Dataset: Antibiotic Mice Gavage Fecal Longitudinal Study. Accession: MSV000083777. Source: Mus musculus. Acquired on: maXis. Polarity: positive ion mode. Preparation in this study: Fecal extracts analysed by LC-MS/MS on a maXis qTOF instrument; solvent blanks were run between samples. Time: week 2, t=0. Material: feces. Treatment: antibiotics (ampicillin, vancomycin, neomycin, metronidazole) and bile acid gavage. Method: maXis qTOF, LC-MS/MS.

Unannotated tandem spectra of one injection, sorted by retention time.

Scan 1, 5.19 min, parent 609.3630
main peaks (>10%): 177.0542 415.3225 145.0295 177.1263 97.0658 433.3367 434.3271 135.1197 397.3178 420.1347 379.3003 169.1022 147.1221 235.1674 271.1996 165.0894 189.1589
other peaks (<10%): 231.1764

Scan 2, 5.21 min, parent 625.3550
main peaks (>10%): 622.0319 623.0316 540.0065
other peaks (<10%): 477.9928 455.9868 558.0203 393.9676 625.3544 397.3006 541.0004 130.0477 185.1342 165.0888 331.9565 475.9860 411.2824 351.9575 415.3173

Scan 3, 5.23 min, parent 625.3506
main peaks (>10%): 622.0300 623.0342 540.0073
other peaks (<10%): 558.0179 477.9867 455.9857 415.3163 177.0528 331.9539 541.0106 147.1199 415.9695 393.9666

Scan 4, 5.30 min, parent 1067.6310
main peaks (>10%): 379.2940 380.2939 379.2541 361.2885
other peaks (<10%): 381.2978 383.3238 365.3005 1067.6427 148.0584 290.2474 163.0452 430.1452 188.1055 712.2963 183.0640 299.1615 473.3347 190.0450

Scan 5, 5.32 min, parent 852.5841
main peaks (>10%): 379.2942 361.2821 380.2967
other peaks (<10%): 365.3136 362.2901 359.2332 229.1521 381.3026

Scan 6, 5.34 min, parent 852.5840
main peaks (>10%): 379.2946 361.2859 380.3006 365.3124 362.2815
other peaks (<10%): 344.2606 273.1892 229.1474 457.3168 361.2250 245.1804 365.2766 263.0519 496.2879 342.1323 452.1975 193.1123

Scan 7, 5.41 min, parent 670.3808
main peaks (>10%): 494.3438 670.3742 333.2393 495.3470 435.2707
other peaks (<10%): 496.3508 334.2378 85.0273 165.0936 141.0187 131.0305 163.0735 148.0014 126.0210 161.0645 159.0339 123.0459 130.0602

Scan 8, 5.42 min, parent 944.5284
main peaks (>10%): 441.3712 423.3590 442.3773 147.0627 424.3660 163.0595 141.0208 217.1959 405.3452 443.3853 159.0272 617.4089 305.0832 221.1926 599.3797 600.4073 177.0394
other peaks (<10%): 203.1786

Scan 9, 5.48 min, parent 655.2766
main peaks (>10%): 655.2719 165.0897 653.3250 109.1000 479.2860
other peaks (<10%): 159.1183 148.0024 163.1486 177.0500 461.2660 189.1230 190.0686 141.1033 311.0945 231.1407 338.2652 233.1762 245.1848

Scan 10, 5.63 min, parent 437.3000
main peaks (>10%): 204.1725 276.1963 267.2038 205.1786 268.2136 125.0968 339.2346 138.1250 99.0791
other peaks (<10%): 144.1055 147.1185 190.1561 173.1290 173.1093 107.0729 258.1822 321.2016 277.1964

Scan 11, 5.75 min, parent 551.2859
main peaks (>10%): 151.0750 175.0742 191.1047 217.0858 247.0962 291.0870 85.0273 333.2031 205.1215
other peaks (<10%): 218.0868 440.2536 237.1840 152.0812 273.0707 177.0894 357.2486 165.0898 274.1101

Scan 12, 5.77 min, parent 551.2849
main peaks (>10%): 151.0746 191.1073 217.0817 175.0762 205.1205 247.0935 152.0749
other peaks (<10%): 144.1041 192.1086 85.0280 175.1498 216.0740 177.0889 333.2079 164.0400 215.0685 440.2663 291.0813

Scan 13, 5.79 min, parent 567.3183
main peaks (>10%): 226.0848 198.0902 227.0887 151.0741
other peaks (<10%): 229.1510 311.1749 192.1075 116.0682 229.0969 199.0857 187.1119 191.1065 177.0941 86.0998 131.0463 170.0925 159.1124 173.0899

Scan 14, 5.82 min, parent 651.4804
main peaks (>10%): 337.2342 338.2397 335.2132
other peaks (<10%): 339.2451 177.1251 367.2979 473.3118 421.3437 199.1536 121.1020 165.0929 203.1754 209.1441 649.2648 315.2346 97.0637 439.3718 299.1508

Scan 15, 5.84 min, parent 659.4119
main peaks (>10%): 659.4078 481.3166 657.3916
other peaks (<10%): 639.3389 163.1475 485.3420 326.1713 185.1319 205.1678 405.1950 133.0995 188.1453 126.0233 205.1200 160.0350 291.0197 256.0591 102.0559

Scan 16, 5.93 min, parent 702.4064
main peaks (>10%): 333.1799 334.1820 474.2565
other peaks (<10%): 287.1735 446.2605 229.1506 587.3416 475.2635 299.1369 297.1618 361.1786 243.1488 333.1257

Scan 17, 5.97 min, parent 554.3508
main peaks (>10%): 151.0740 217.0842 191.1043 205.1221 175.0739 221.1948
other peaks (<10%): 130.0892 247.0965 177.0826 291.0972 216.0821 135.1148 177.0523 442.2746 192.1058 359.2511 126.0233 215.0722

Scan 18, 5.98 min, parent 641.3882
main peaks (>10%): 151.0745 467.3124 191.1071 152.0778 175.0742 291.0792
other peaks (<10%): 217.0858 389.2948 205.1223 165.0876 247.0931 437.1876 409.3171 177.0605 141.0108 429.3462 176.0781 206.1241

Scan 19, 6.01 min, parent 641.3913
main peaks (>10%): 467.3104 151.0759 191.1053 165.0902 468.3094 217.0856 175.0711 152.0772
other peaks (<10%): 291.0844 205.1266 389.3086 215.1442 121.1037 231.1343 247.0992 512.3554 177.1631 199.0130

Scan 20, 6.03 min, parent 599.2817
main peaks (>10%): 423.2487 151.0743 424.2540 337.2688 215.1867
other peaks (<10%): 310.2691 599.2783 191.1055 199.0207 263.1745 425.2511 267.1667 165.0868 274.2304 124.0849 383.3338 167.0622 179.0311

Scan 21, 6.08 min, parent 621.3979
main peaks (>10%): 540.0033 165.0906 477.9855 151.0735 558.0101 415.9700 455.9911 541.0115 475.9984 141.0179 427.3542 166.0977 393.9693 351.9646 445.3665 327.1010 409.3384 205.1242

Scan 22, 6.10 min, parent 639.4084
main peaks (>10%): 165.0902 427.3594 341.1219
other peaks (<10%): 141.0186 166.0929 151.0732 191.1042 167.0667 97.0630 135.1172 168.0689 205.1160 111.1184 231.1039 150.1270 467.3436 95.0502

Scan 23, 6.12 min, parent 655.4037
main peaks (>10%): 165.0905 481.3248 166.0920
other peaks (<10%): 215.1380 175.1433 215.1838 165.1663 116.0712 341.1207 479.3202 482.3350 193.1813 191.1135 610.3478 138.0525 483.3404 266.0747 171.1159

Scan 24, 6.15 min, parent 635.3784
main peaks (>10%): 165.0904 167.0668 269.1932 166.0919
other peaks (<10%): 219.1056 425.3312 151.0712 177.1619 81.0678 177.0900 443.3113 201.1643 316.1892 581.9282 399.3314 633.3004 325.1445 238.0509

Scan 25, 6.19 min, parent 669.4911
main peaks (>10%): 669.4924 165.0957
other peaks (<10%): 355.2446 129.0695 136.1180 463.3033 167.1069 165.1319 460.3195 404.2256 175.1474 443.2711 456.2454 159.1199 147.0046 325.2840 81.0732 217.0356

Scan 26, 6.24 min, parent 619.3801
main peaks (>10%): 540.0118 443.3488 477.9875 558.0219 475.9899 393.9663 444.3484 455.9902 165.0865 457.9814 199.0240 413.9766 141.0205 123.1145 147.1189 415.9735 125.9945 189.1660

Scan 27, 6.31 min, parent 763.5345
main peaks (>10%): 393.2606 394.2636 391.2396
other peaks (<10%): 392.2467 475.1812 395.2832 444.2939 317.2071 165.0746 393.1294 391.8958 266.1005

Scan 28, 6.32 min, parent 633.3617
main peaks (>10%): 457.3287 458.3300 633.3534 459.3348
other peaks (<10%): 213.1355 229.1957 136.1197 199.0198 133.0992 199.1467 147.0435 455.2891 631.3517 116.0734 137.0621 270.1705 457.1912 297.2727

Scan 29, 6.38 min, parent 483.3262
main peaks (>10%): 184.0735 104.1062 308.2937
other peaks (<10%): 185.0752 124.9990 105.1095 186.0790 299.2521

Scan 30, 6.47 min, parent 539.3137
main peaks (>10%): 483.2478 104.1069
other peaks (<10%): 484.2424 146.9821 502.3284 483.1678

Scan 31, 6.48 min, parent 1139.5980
main peaks (>10%): 520.3376 521.3436 542.3176 367.3403
other peaks (<10%): 522.3397 104.1068 543.3208 502.3284 184.0806 181.1183 514.2925

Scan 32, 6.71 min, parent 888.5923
main peaks (>10%): 518.3196 104.1072 519.3218 459.2460
other peaks (<10%): 496.3325 520.3259 394.2936 286.1317 393.2762 519.2625

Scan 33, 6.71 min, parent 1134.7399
main peaks (>10%): 496.3406 497.3433 518.3165
other peaks (<10%): 478.3180 104.1044 184.0747 496.2211

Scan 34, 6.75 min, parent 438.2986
main peaks (>10%): 266.2820 284.2942 267.2877
other peaks (<10%): 155.0110 177.0561 119.0901 191.1811 98.9872 105.0761 149.1357 217.2006 285.3030 85.0303 123.0432

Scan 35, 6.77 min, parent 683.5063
main peaks (>10%): 683.5092
other peaks (<10%): 104.1084 261.1468 145.1027 681.4787 181.0782 681.3859 280.2368 163.1500 482.2840 221.0301 148.0988 421.2091 117.0930 205.0492 482.3214 510.4145 151.0738

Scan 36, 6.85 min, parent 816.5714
main peaks (>10%): 544.3395 545.3365 104.1059 485.2658
other peaks (<10%): 486.2603 546.3383 522.3561 104.0899 544.2464 86.0971

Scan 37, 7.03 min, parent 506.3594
main peaks (>10%): 184.0715 104.1054 181.0244 125.0014
other peaks (<10%): 240.0971 506.3604 266.1914 503.3532 135.1120 161.1311 86.0644 313.3008 107.0851 478.1382 292.0388 297.2079 86.0969 178.9814

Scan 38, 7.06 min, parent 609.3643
main peaks (>10%): 177.0889 137.0594 203.0688 161.0579 191.1062 233.0798 163.0709 178.0912 277.0707
other peaks (<10%): 231.0596 202.0585 138.0624 415.3176 201.0594 162.0582 278.0706 123.1127 317.2091

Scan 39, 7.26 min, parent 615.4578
main peaks (>10%): 319.2219 320.2249 441.3306
other peaks (<10%): 177.1718 137.0579 109.1008 177.0897 442.3391 199.0241 112.0409 171.1149 163.0797 149.0937 124.0508 319.1654

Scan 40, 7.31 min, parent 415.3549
main peaks (>10%): 151.0747 191.1037 123.0817 177.0916
other peaks (<10%): 173.0989 176.0859 95.0834 152.0770 205.1234 135.0730 163.1132 85.1022 194.1229 144.1039 153.0846 192.1082

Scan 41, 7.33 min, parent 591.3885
main peaks (>10%): 151.0744 191.1053 175.0737 217.0836 205.1214 177.0904
other peaks (<10%): 480.3549 152.0804 141.0168 247.0916 165.0925 216.0752 291.0844 176.0804 219.1362 123.0817 327.1067 273.0746

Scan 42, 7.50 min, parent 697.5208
main peaks (>10%): 697.5255
other peaks (<10%): 165.0920 166.0951 137.0595 121.0993 268.1349 160.0371 251.0104 297.1893 177.1218 556.3583 278.2147 307.2921

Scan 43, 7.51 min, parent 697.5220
main peaks (>10%): 697.5214
other peaks (<10%): 165.0898 158.1097 695.4216 257.0883 623.0234 166.0940 287.1639 324.2608 453.2712 218.1609 306.2523 161.1375 410.2689

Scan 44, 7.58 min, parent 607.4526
main peaks (>10%): 165.0897 607.4533 337.2337 166.0971
other peaks (<10%): 205.1203 217.0870 240.1305 149.0946 338.2398 109.0988 96.0908 371.2335 431.3781 270.1259 199.0142 429.3693 257.1829 135.1174

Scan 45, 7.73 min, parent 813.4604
main peaks (>10%): 377.2634 337.2778 378.2694 413.1740 387.1564 379.2755
other peaks (<10%): 263.2345 339.2798 338.2730 246.2292 427.1498 459.2653 375.2434 388.1556 399.1399 461.3208 443.1655 457.1609

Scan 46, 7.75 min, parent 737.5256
main peaks (>10%): 379.2753 377.2635 378.2710 380.2751
other peaks (<10%): 263.2369 409.2024 259.0793 360.2309 381.2666 293.1694 384.3074 378.1824 120.0681 263.1350 355.2913 410.2038 411.2080 279.2356

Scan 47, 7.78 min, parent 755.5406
main peaks (>10%): 401.2663 402.2666 377.2653
other peaks (<10%): 403.2736 184.0666 378.2682 402.2286 397.3011 165.0930 401.3599

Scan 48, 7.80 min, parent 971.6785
main peaks (>10%): 199.0208 377.2639 617.4012 618.4076 378.2695 459.3802
other peaks (<10%): 200.0167 337.2824 383.3766 613.4257 619.4142 441.3811 460.3853 145.0997 329.2250 182.0033

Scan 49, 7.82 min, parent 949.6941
main peaks (>10%): 383.3654 384.3699 401.3732 263.2350 203.1812 337.2787 285.2568 189.1643 245.2235 355.2832 264.2372
other peaks (<10%): 207.2112 377.2664 299.2750 402.3912 161.1329 149.1331 190.1705

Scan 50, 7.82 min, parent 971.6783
main peaks (>10%): 199.0198 377.2676 617.4049 618.4114 459.3823 378.2658
other peaks (<10%): 245.2202 241.1163 165.1662 180.0862 109.0964 334.1969 200.0236 460.3735 199.1391 461.3614 217.1481 147.0991

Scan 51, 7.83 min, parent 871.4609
main peaks (>10%): 377.2646 162.9086 378.2643
other peaks (<10%): 377.1783 412.2164 626.3383 515.2743 123.1202 341.2343 518.3331 235.0804 307.2030 181.1263 546.2251

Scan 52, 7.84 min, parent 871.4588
main peaks (>10%): 377.2641 162.9070 378.2729
other peaks (<10%): 517.3046 377.2156 379.2826 516.3317 353.2075 611.2819 442.1256 404.2282 165.0886

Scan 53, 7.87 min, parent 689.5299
main peaks (>10%): 377.2632 335.2519 378.2706 331.2222
other peaks (<10%): 332.2260 336.2578 379.2813 377.2054 378.1525

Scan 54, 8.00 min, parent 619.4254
main peaks (>10%): 540.0076 477.9793 558.0175 455.9961 413.9838 393.9727 476.0010 109.0996 175.1479 291.9356 181.1217 541.0021 351.9618 311.2254 123.1200 213.1741 307.2182 458.0094

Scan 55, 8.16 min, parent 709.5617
main peaks (>10%): 353.2661 379.2801 354.2631 380.2898 377.2666
other peaks (<10%): 125.1374 351.2246 184.0780 139.1148 378.2779 381.2533 277.2239 191.1273 399.1860 155.1056 293.1937 640.4137

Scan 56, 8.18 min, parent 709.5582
main peaks (>10%): 353.2650 379.2797 354.2692 380.2844
other peaks (<10%): 377.2627

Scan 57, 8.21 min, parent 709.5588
main peaks (>10%): 353.2661 379.2806 354.2691 380.2844
other peaks (<10%): 355.2668 351.2417

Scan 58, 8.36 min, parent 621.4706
main peaks (>10%): 540.0076 621.4680 477.9839 475.9934 337.2357 413.9769 558.0098 393.9707 455.9874 415.9707 395.9712 379.2768
other peaks (<10%): 338.2422 541.0005 333.9510 307.2173 143.1193 478.9969

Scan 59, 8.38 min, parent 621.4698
main peaks (>10%): 621.4714 540.0015 337.2318 477.9857 413.9810 393.9741 457.9785 415.9744 476.0020 558.0222 455.9848
other peaks (<10%): 541.0079 391.9679 331.9463 475.9630 251.9771 395.9583 234.1248

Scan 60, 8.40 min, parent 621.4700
main peaks (>10%): 621.4683 337.2314 540.0092 477.9872 307.2232
other peaks (<10%): 558.0060 415.9713 393.9699 338.2300 475.9883 455.9863 309.9548 413.9801 248.9798 289.9574 351.9658 269.9413 541.0081
